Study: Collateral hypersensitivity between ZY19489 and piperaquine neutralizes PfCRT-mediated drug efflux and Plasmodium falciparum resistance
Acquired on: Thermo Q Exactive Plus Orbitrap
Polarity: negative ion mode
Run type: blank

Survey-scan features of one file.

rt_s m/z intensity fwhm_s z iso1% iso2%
1250 400.291 6.1e4 12 - - -
1250 440.314 2.0e5 6 - - -
1250 328.286 1.9e5 9 - - -
1250 498.429 1.8e5 23 - - -
1250 393.313 1.3e5 10 - - -
1250 388.251 7.8e4 48 - - -
1250 399.266 6.2e4 6 - - -
1250 307.240 6.0e4 5 - - -
1251 556.434 1.0e5 12 - - -
1251 428.322 8.9e4 28 - - -
1251 297.244 1.6e5 5 - - -
1251 413.267 9.8e4 17 - - -
1251 333.256 8.5e4 12 - - -
1251 403.238 8.1e4 8 - - -
1251 552.475 7.7e4 11 - - -
1251 345.255 6.5e4 5 - - -
1251 365.268 6.4e4 12 - - -
1251 329.282 6.2e4 5 - - -
1252 414.335 5.2e5 6 1 27 -
1252 252.161 3.3e5 6 1 14 -
1252 360.240 3.0e5 6 1 19 -
1252 441.407 2.5e5 13 - - -
1252 345.282 2.2e5 18 - - -
1252 354.313 1.6e5 6 - - -
1252 489.334 1.3e5 56 - - -
1252 493.365 1.1e5 25 - - -
1252 485.280 1.1e5 5 - - -
1252 390.290 9.7e4 4 - - -
1252 447.362 8.7e4 4 - - -
1252 428.314 8.7e4 13 - - -
1252 389.290 8.6e4 15 - - -
1252 472.413 6.9e4 9 - - -
1252 487.376 6.9e4 18 - - -
1252 476.387 6.8e4 5 - - -
1252 493.402 6.2e4 34 - - -
1252 496.413 5.8e4 12 - - -
1252 268.229 5.8e4 3 - - -
1252 430.301 9.8e4 8 - - -
1252 390.249 9.3e4 4 - - -
1252 389.253 5.6e4 3 - - -
1253 404.282 5.2e5 9 1 26 -
1253 346.240 3.7e5 5 1 19 -
1253 383.293 2.7e5 29 1 24 -
1253 440.258 1.5e5 5 1 37 -
1253 372.232 7.7e4 3 - - -
1254 450.287 3.1e5 7 1 24 -
1254 272.224 1.4e5 6 - - -
1254 381.350 7.5e4 5 - - -
1254 362.247 7.2e4 5 - - -
1254 442.410 6.7e4 12 - - -
1254 388.227 6.1e4 3 - - -
1254 467.277 6.0e4 5 - - -
1254 569.547 5.9e4 4 - - -
1254 426.323 5.9e4 4 - - -
1254 441.371 3.0e5 6 1 28 -
1254 361.264 1.4e5 5 - - -
1254 325.287 1.1e5 5 - - -
1254 426.243 8.8e4 7 - - -
1254 337.258 7.2e4 6 - - -
1254 440.302 5.7e4 26 - - -
1255 357.277 4.9e5 9 1 24 -
1255 250.145 5.7e4 6 - - -
1255 330.229 2.3e5 12 - - -
1255 414.287 1.6e5 23 - - -
1255 480.345 6.4e4 34 - - -
1255 317.213 6.0e4 6 - - -
1255 461.316 5.9e4 22 - - -
1256 279.164 5.1e5 4 1 14 -
1256 430.282 3.9e5 5 1 24 -
1256 262.182 1.6e5 6 - - -
1256 361.272 1.3e5 9 - - -
1256 503.350 9.6e4 42 - - -
1256 431.305 7.9e4 7 - - -
1256 475.263 7.3e4 3 - - -
1256 346.203 6.7e4 8 - - -
1256 555.531 6.2e4 4 - - -
1256 473.324 5.9e4 8 - - -
1256 395.256 5.6e4 8 - - -
1257 357.240 3.9e5 5 1 17 -
1257 451.391 6.9e4 4 - - -
1257 411.360 1.8e5 8 1 28 -
1258 379.261 2.8e5 6 1 21 -
1258 279.197 8.6e4 4 - - -
1258 287.234 7.6e4 6 - - -
1258 419.293 4.7e5 15 1 27 -
1258 481.329 3.6e5 14 1 28 -
1258 439.282 2.0e5 6 1 23 -
1258 547.359 1.9e5 5 1 26 33
1258 372.255 9.4e4 7 - - -
1258 373.264 8.3e4 9 - - -
1258 395.264 7.9e4 9 - - -
1258 485.433 7.7e4 11 - - -
1258 475.393 7.1e4 10 - - -
1258 410.365 6.6e4 9 - - -
1259 337.287 4.4e5 6 1 22 -
1259 546.363 1.1e5 5 - - -
1259 331.240 7.8e4 6 - - -
1259 376.250 2.4e5 11 1 24 -
1259 459.300 9.7e4 13 - - -
1259 485.397 6.2e4 22 - - -
1260 309.219 3.3e5 6 1 16 -
1260 421.381 2.4e5 6 1 27 -
1260 389.246 1.9e5 6 - - -
1260 466.366 1.9e5 6 - - -
1260 410.292 1.2e5 16 - - -
1260 364.233 1.1e5 5 - - -
1260 569.232 1.1e5 5 - - -
1260 430.329 8.7e4 12 - - -
1260 371.256 8.1e4 8 - - -
1260 350.282 7.8e4 5 - - -
1260 295.203 7.0e4 9 - - -
1260 428.350 6.5e4 11 - - -
1261 258.208 4.4e5 5 1 16 -
1261 293.188 2.7e5 5 - - -
1261 452.339 2.6e5 11 1 29 -
1261 471.300 1.7e5 5 - - -
1261 496.293 7.8e4 6 - - -
1261 363.237 7.1e4 6 - - -
1261 514.460 6.6e4 6 - - -
1261 498.320 6.5e4 4 - - -
1262 485.280 1.5e5 6 - - -
1262 433.357 1.5e5 6 - - -
1262 473.360 8.9e4 14 - - -
1262 416.322 7.7e4 8 - - -
1262 258.150 7.5e4 4 - - -
1262 290.224 6.6e4 4 - - -
1262 275.169 5.8e4 5 - - -
1262 483.345 4.7e5 9 - - -
1262 439.319 4.3e5 16 1 28 -
1262 353.201 3.8e5 4 1 17 -
1262 403.297 3.1e5 10 1 28 -
1262 440.258 2.7e5 5 1 32 34
1262 374.235 1.9e5 6 1 27 -
1262 334.287 1.9e5 8 - - -
1262 380.282 1.8e5 9 1 26 -
1262 435.324 1.6e5 24 - - -
1262 542.454 1.3e5 28 - - -
1262 467.277 1.2e5 5 - - -
1262 479.350 1.0e5 28 - - -
1262 283.228 1.0e5 8 - - -
1262 439.391 8.9e4 5 - - -
1262 470.361 8.8e4 14 - - -
1262 512.298 8.6e4 5 - - -
1262 397.381 8.6e4 5 - - -
1262 521.360 8.1e4 78 - - -
1262 473.339 6.5e4 85 - - -
1262 263.166 6.5e4 5 - - -
1262 443.293 6.3e4 13 - - -
1262 509.397 6.1e4 8 - - -
1263 413.376 4.5e5 11 1 26 -
1263 376.323 3.1e5 11 1 29 -
1263 469.329 1.4e5 92 - - -
1263 398.282 6.0e4 2 - - -
1264 452.303 2.6e5 5 1 25 -
1264 473.397 1.4e5 36 - - -
1264 428.258 1.2e5 5 - - -
1264 382.297 1.0e5 8 - - -
1264 455.277 7.1e4 5 - - -
1264 531.345 6.6e4 62 - - -
1264 498.392 6.6e4 31 - - -
1264 320.260 6.6e4 4 - - -
1264 283.240 6.2e4 6 - - -
1264 307.042 5.8e4 35 - - -
1264 389.252 3.8e5 5 1 17 32
1264 269.213 2.4e5 5 - - -
1264 255.197 6.1e4 9 - - -
1264 327.266 5.8e4 8 - - -
1264 460.291 5.6e4 4 - - -
1265 455.350 3.2e5 25 1 27 -
1265 366.227 1.1e5 5 - - -
1265 497.397 6.3e4 18 - - -
1265 360.219 3.7e5 9 1 23 -
1265 390.339 1.7e5 5 1 26 -
1265 319.228 1.6e5 7 - - -
1265 469.438 1.1e5 14 - - -
1265 408.240 8.9e4 5 - - -
1265 416.303 7.1e4 8 - - -
1265 486.392 5.6e4 16 - - -
1266 279.197 7.8e4 4 - - -
1266 316.229 6.4e4 12 - - -
1266 373.308 5.9e4 5 - - -
1266 473.303 5.6e4 21 - - -
1267 401.339 3.7e5 11 1 23 -
1267 279.233 2.5e5 9 1 20 -
1267 445.308 2.5e5 6 1 24 -
1267 269.224 1.5e5 5 - - -
1267 447.324 1.0e5 64 - - -
1267 526.460 3.6e5 12 1 32 -
1267 428.314 2.3e5 6 - - -
1267 510.428 1.0e5 6 - - -
1267 272.166 1.0e5 5 - - -
1267 474.263 8.8e4 13 - - -
1267 885.552 6.5e4 50 - - -
1268 407.329 2.7e5 22 1 27 -
1268 314.271 2.3e5 12 1 20 -
1268 341.318 1.3e5 12 - - -
1268 809.519 1.1e5 69 - - -
1268 413.275 8.7e4 5 - - -
1268 360.255 8.1e4 5 - - -
1268 458.316 7.1e4 8 - - -
